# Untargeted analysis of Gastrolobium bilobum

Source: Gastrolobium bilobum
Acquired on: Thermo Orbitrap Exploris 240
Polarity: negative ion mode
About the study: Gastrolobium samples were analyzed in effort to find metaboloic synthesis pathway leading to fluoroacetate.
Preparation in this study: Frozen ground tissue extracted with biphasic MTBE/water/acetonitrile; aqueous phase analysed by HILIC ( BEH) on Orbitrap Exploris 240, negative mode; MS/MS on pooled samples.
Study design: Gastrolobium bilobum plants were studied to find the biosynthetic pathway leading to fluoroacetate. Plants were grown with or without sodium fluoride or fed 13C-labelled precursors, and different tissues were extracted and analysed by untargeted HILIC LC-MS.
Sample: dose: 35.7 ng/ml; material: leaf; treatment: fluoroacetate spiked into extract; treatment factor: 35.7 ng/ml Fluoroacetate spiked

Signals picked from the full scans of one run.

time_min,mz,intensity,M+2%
2.67,129.976,6.7e4,-
2.67,174.865,6.5e4,-
2.67,248.887,4.9e4,-
2.68,318.891,5.1e4,-
2.68,188.888,6.2e4,-
2.68,146.939,6.4e5,-
2.68,182.975,5.3e4,-
2.69,180.862,5.3e4,-
2.70,187.942,6.1e4,-
2.70,174.952,6.3e4,-
2.70,326.852,5.1e4,-
2.71,182.978,1.6e5,-
2.71,89.024,6.4e5,-
2.71,68.996,1.3e5,-
2.71,466.816,1.1e5,-
2.72,227.061,6.4e4,-
2.72,321.889,5.2e4,-
2.73,68.996,1.5e5,-
2.73,96.970,1.5e5,-
2.75,190.842,4.9e4,-
2.75,68.996,1.2e5,-
2.75,183.002,7.0e4,-
2.76,68.002,1.2e5,-
2.76,79.018,4.9e4,-
2.76,190.923,4.7e4,-
2.76,285.909,1.0e5,-
2.76,100.905,5.7e4,-
2.77,227.059,7.3e4,-
2.78,534.804,6.7e4,-
2.79,89.024,5.7e5,-
2.79,100.905,5.2e4,-
2.79,96.970,1.5e5,-
2.79,68.996,1.3e5,-
2.79,229.009,7.7e4,-
2.80,229.006,6.6e4,-
2.82,100.905,6.2e4,-
2.82,191.020,2.8e5,-
2.82,456.862,6.4e4,-
2.83,80.002,5.2e4,-
2.83,212.882,4.8e4,-
2.85,100.905,7.1e4,-
2.85,182.974,5.8e4,-
2.85,297.985,5.7e4,-
2.87,227.057,7.5e4,-
2.87,229.009,7.1e4,-
2.88,80.002,5.0e4,-
2.88,91.000,3.9e5,-
2.88,100.905,6.5e4,-
2.88,161.884,6.0e4,-
2.89,214.880,5.6e4,-
2.89,182.974,5.6e4,-
2.89,234.832,4.9e4,-
2.90,187.942,5.6e4,-
2.90,227.054,7.3e4,-
2.91,179.981,8.1e4,-
2.91,337.861,6.8e4,-
2.91,340.836,5.7e4,-
2.91,231.955,8.4e4,-
2.92,182.975,6.3e4,-
2.92,136.984,5.9e4,-
2.92,102.949,1.6e5,-
2.92,232.960,5.1e4,-
2.93,334.864,7.6e4,-
2.93,181.977,1.4e5,-
2.93,308.864,7.5e4,-
2.93,264.882,5.1e4,-
2.93,93.008,5.3e5,-
2.93,202.961,5.5e4,-
2.93,82.972,5.4e4,-
2.94,228.961,2.7e5,-
2.94,258.951,1.2e5,-
2.94,152.979,2.9e5,-
2.94,212.882,8.0e4,-
2.94,184.950,7.3e4,-
2.94,100.905,7.2e4,-
2.94,208.977,6.5e4,-
2.95,227.056,8.0e4,-
2.95,235.926,2.6e5,-
2.95,389.862,5.0e4,-
2.95,280.938,1.2e5,-
2.95,366.984,9.4e4,-
2.95,128.975,7.0e4,-
2.96,154.974,5.0e5,-
2.96,336.859,4.8e5,-
2.96,204.957,2.4e5,-
2.96,306.938,2.3e5,-
2.96,207.976,1.7e5,-
2.96,188.933,1.6e5,-
2.96,207.931,6.4e4,-
2.96,229.997,5.9e5,-
2.96,289.937,3.1e5,-
2.96,210.950,9.4e4,-
2.96,227.058,8.6e4,-
2.96,232.952,9.3e4,-
2.97,199.887,1.9e5,-
2.97,68.996,1.8e5,-
2.97,335.891,4.8e4,-
2.97,210.884,1.1e5,-
2.97,257.955,9.2e4,-
2.97,144.943,8.1e4,-
2.97,138.860,8.0e4,-
2.97,197.890,4.2e5,-
2.97,297.985,6.5e4,-
2.98,224.909,1.4e5,-
2.98,68.996,1.8e5,-
2.98,153.900,8.2e4,-
2.98,210.984,1.1e5,-
2.98,66.010,1.1e5,-
2.98,227.060,8.5e4,-
2.98,353.849,6.7e4,-
2.99,162.893,5.2e4,-
2.99,170.833,4.9e4,-
2.99,342.825,6.6e4,-
2.99,190.923,5.5e4,-
2.99,275.880,6.7e4,-
2.99,144.894,5.1e4,-
3.00,182.975,7.1e4,-
3.00,226.801,6.6e4,-
3.00,166.994,1.5e5,-
3.00,230.766,5.6e4,-
3.01,182.997,1.9e5,-
3.01,482.789,7.3e4,-
3.01,194.989,5.3e4,-
3.01,346.978,1.8e5,-
3.01,234.761,7.9e4,-
3.02,178.957,5.9e4,-
3.02,248.887,6.5e4,-
3.02,187.942,5.9e4,-
3.02,190.923,5.2e4,-
3.02,404.846,1.0e5,-
3.02,232.764,6.8e4,-
3.02,307.856,5.5e4,-
3.03,386.841,2.0e5,-
3.03,227.057,8.8e4,-
3.03,376.812,4.7e4,-
3.03,190.842,5.1e4,-
3.03,182.979,1.9e5,-
3.03,410.812,5.1e4,-
3.03,174.865,5.0e4,-
3.03,93.008,5.2e5,-
3.03,229.006,5.0e4,-
3.04,189.858,2.0e5,-
3.04,80.002,5.2e4,-
3.04,456.861,5.8e4,-
3.04,476.776,5.4e4,-
3.04,90.028,5.1e4,-
3.04,187.861,2.8e5,-
3.04,214.880,8.7e4,-
3.04,534.804,4.9e4,-
3.05,158.979,5.3e4,-
3.05,146.939,5.6e5,-
3.05,202.085,4.8e4,-
3.07,227.060,6.7e4,-
3.07,190.934,5.0e4,-
3.07,163.025,9.4e4,-
3.07,183.002,6.8e4,-
3.08,376.812,5.3e4,-
3.08,340.836,6.5e4,-
3.08,342.825,4.9e4,-
3.09,182.980,1.6e5,-
3.09,196.894,9.3e4,-
3.09,146.035,5.9e4,-
3.09,96.020,4.8e4,-
3.10,472.834,9.9e4,-
3.10,227.055,6.9e4,-
3.11,163.986,6.5e4,-
3.11,91.024,5.3e4,-
3.11,227.060,7.4e4,-
3.12,87.009,1.8e5,-
3.12,68.996,1.6e5,-
3.12,182.974,5.6e4,-
3.12,342.825,4.9e4,-
3.13,162.839,2.8e5,-
3.13,190.842,5.6e4,-
3.14,164.836,1.1e5,-
3.14,182.975,5.6e4,-
3.14,93.021,1.5e5,-
3.14,264.882,8.4e4,-
3.15,146.923,4.9e4,-
3.15,290.944,4.7e4,-
3.16,212.882,4.9e4,-
3.16,191.932,4.9e4,-
3.16,229.009,7.2e4,-
3.17,299.919,5.0e4,-
3.17,408.823,7.0e4,-
3.18,183.003,6.5e4,-
3.18,540.821,5.2e4,-
3.18,182.974,4.8e4,-
3.19,224.803,7.9e4,-
3.19,244.985,9.0e4,-
3.19,227.060,6.7e4,-
3.19,254.927,5.9e4,-
3.19,182.974,4.7e4,-
3.20,258.916,3.3e5,-
3.21,227.058,6.6e4,-
3.22,400.857,4.8e4,-
3.22,344.979,7.8e4,-
3.22,234.761,4.8e4,-
3.23,326.903,2.9e5,-
3.23,310.931,8.3e4,-
3.23,332.869,6.7e4,-
3.23,82.972,5.0e4,-
3.23,411.881,5.2e4,-
3.24,378.918,5.6e4,-
3.25,462.878,5.3e4,-
3.26,68.996,1.3e5,-
3.26,275.906,5.2e4,-
3.26,174.002,4.7e4,-
3.26,182.974,5.2e4,-
3.26,113.989,1.4e5,-
3.26,68.996,1.3e5,-
3.26,248.887,6.2e4,-
3.26,227.055,6.2e4,-
3.27,89.024,6.3e5,-
3.27,232.932,6.3e4,-
3.28,89.024,6.4e5,-
3.28,68.002,1.1e5,-
3.28,394.891,1.9e5,-
3.28,164.957,9.1e4,-
3.29,155.874,9.9e4,-
3.29,232.945,6.1e4,-
3.29,157.872,6.4e4,-
3.31,160.842,2.6e5,-
3.31,128.960,5.4e4,-
3.32,89.024,6.2e5,-
3.32,68.996,1.3e5,-
3.32,384.862,5.2e4,-
3.32,68.996,1.3e5,-
3.32,96.020,6.8e4,-
3.35,316.948,1.3e5,-
3.35,227.058,5.8e4,-
3.36,129.976,2.2e5,-
3.36,89.024,6.0e5,-
3.36,384.935,5.5e4,-
3.37,306.919,5.7e4,-
3.37,240.871,6.3e4,-
3.37,104.954,4.9e4,-
3.37,113.989,1.1e5,-
3.37,170.833,9.1e4,-
3.38,89.024,6.2e5,-
3.38,248.960,2.4e5,-
3.38,318.980,1.2e5,-
3.38,57.976,5.3e4,-
3.38,118.993,2.3e5,-
3.39,238.932,4.8e4,-
3.39,79.018,4.7e4,-
3.39,68.996,1.2e5,-
3.40,212.979,1.1e5,-
3.40,168.989,6.9e4,-
3.40,182.980,5.5e4,-
3.40,238.870,5.3e4,-
3.40,80.002,6.0e4,-
3.41,197.963,4.0e5,-
3.41,182.999,7.0e4,-
3.41,172.830,5.4e4,-
3.41,265.951,5.4e4,-
3.41,101.981,5.2e4,-
3.41,247.960,1.1e5,-
3.41,333.938,5.7e4,-
3.42,273.891,5.8e4,-
3.42,214.880,7.4e4,-
3.43,171.947,1.9e5,-
3.43,168.836,5.9e4,-
3.44,102.957,1.1e5,-
3.44,396.891,7.0e4,-
3.44,91.007,6.2e5,-
3.45,119.947,1.0e5,-
3.45,195.906,7.7e4,-
3.45,68.996,1.0e5,-
3.45,223.909,7.8e4,-
3.46,177.903,1.1e5,-
3.46,194.906,4.0e5,-
3.46,101.941,5.7e4,-
3.47,213.880,2.9e5,-
3.47,147.927,5.9e4,-
3.47,215.877,1.4e5,-
3.47,66.010,8.2e4,-
3.47,355.158,5.8e4,-
3.48,99.926,1.1e5,-
3.49,89.024,4.6e5,-
3.50,134.895,5.2e5,-
3.50,68.996,9.2e4,-
3.50,165.894,5.4e4,-
3.50,173.829,6.0e4,-
3.50,367.906,5.6e4,-
3.51,101.934,5.1e5,-
3.51,68.996,1.3e5,-
3.52,134.895,6.1e5,-
3.52,316.739,8.5e4,-
3.52,227.056,5.8e4,-
3.52,221.903,6.8e4,-
3.52,167.837,2.8e5,-
3.52,174.887,5.5e4,-
3.53,169.834,3.3e5,-
3.53,184.916,8.9e4,-
3.53,101.934,6.0e5,-
3.53,145.924,6.0e5,-
3.53,328.904,1.2e5,-
3.53,201.906,2.6e5,-
3.53,255.822,1.8e5,-
3.53,171.832,1.9e5,-
3.53,256.846,9.8e4,-
3.53,259.816,6.5e4,-
3.53,286.841,5.0e4,-
3.54,196.853,1.3e5,-
3.54,89.024,4.2e5,-
3.54,277.906,5.9e4,-
3.54,191.858,4.9e4,-
3.55,185.911,7.8e4,-
3.55,160.936,7.2e4,-
3.55,330.899,6.7e4,-
3.56,245.895,2.3e5,-
3.56,68.996,7.9e4,-
3.56,252.903,5.4e4,-
3.56,216.880,1.6e5,-
3.56,243.899,5.8e5,-
3.56,218.876,8.7e4,-
3.57,202.906,5.0e4,-
3.57,199.805,6.5e4,-
3.57,198.851,5.3e4,-
3.58,189.861,5.4e4,-
3.58,194.856,1.5e5,-
3.58,197.808,1.3e5,-
3.58,115.921,3.1e5,-
3.59,119.924,5.1e4,-
3.59,130.940,5.4e4,-
3.60,195.811,1.3e5,-
3.60,98.939,3.5e5,-
3.61,100.929,5.8e4,-
3.62,100.938,6.4e4,-
3.62,325.844,7.9e4,-
3.64,115.921,3.7e5,-
3.64,99.926,1.0e5,-
3.66,227.061,5.0e4,-
3.67,236.830,5.2e4,-
3.68,326.834,5.9e4,-
3.68,135.895,1.3e5,-
3.69,98.939,4.2e5,-
3.69,227.055,6.1e4,-
3.69,200.851,4.8e4,-
3.69,204.085,8.9e4,-
3.71,336.913,7.5e4,-
3.72,98.939,4.2e5,-
3.72,99.926,1.0e5,-
3.72,335.769,5.9e4,-
3.72,130.940,7.2e4,-
3.73,200.853,5.2e4,-
3.73,115.921,4.4e5,-
3.73,135.895,1.6e5,-
3.75,91.000,2.7e5,-
3.76,115.921,4.1e5,-
3.76,118.993,1.4e5,-
3.76,227.061,5.5e4,-
3.76,308.881,5.5e4,-
3.78,130.940,6.3e4,-
3.80,99.926,1.1e5,-
